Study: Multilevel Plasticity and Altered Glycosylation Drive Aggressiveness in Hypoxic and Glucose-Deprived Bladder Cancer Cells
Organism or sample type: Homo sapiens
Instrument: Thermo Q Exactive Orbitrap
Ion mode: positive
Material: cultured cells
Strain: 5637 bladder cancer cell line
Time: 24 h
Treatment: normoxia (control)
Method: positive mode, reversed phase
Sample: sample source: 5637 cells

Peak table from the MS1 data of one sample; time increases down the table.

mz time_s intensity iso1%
241.0683 458 4.6e4 -
311.9459 459 2.8e5 -
103.0394 459 2.0e5 -
191.0227 459 5.8e4 -
178.9907 459 5.7e4 -
232.9675 459 5.3e4 -
166.9550 459 5.0e4 -
239.9665 461 2.6e5 -
135.9796 461 2.1e5 -
280.9930 461 1.9e5 -
408.3234 461 1.5e5 -
181.1586 461 7.1e4 -
263.2003 462 1.1e5 -
114.0957 462 6.7e4 -
149.0296 462 6.5e4 -
102.0379 462 6.1e4 -
125.9913 462 5.9e4 -
102.1007 462 4.8e4 -
296.9712 463 2.6e5 -
370.3550 463 1.8e5 -
385.9021 463 6.7e4 -
255.1954 463 6.5e4 -
140.9957 463 6.0e4 -
520.4873 463 5.7e4 -
267.1367 464 1.1e5 -
199.9988 464 8.3e4 -
273.9548 464 6.9e4 -
282.9043 464 5.2e4 -
454.2926 466 3.1e5 -
127.0754 466 1.2e5 -
185.1146 466 9.6e4 -
533.4546 466 5.2e4 -
111.0099 466 4.7e4 -
174.0669 466 4.5e4 -
190.1224 467 6.0e4 -
79.0188 467 5.8e4 -
110.1049 467 5.0e4 -
154.1226 468 6.8e4 -
318.1182 468 4.7e4 -
296.1463 470 2.2e5 -
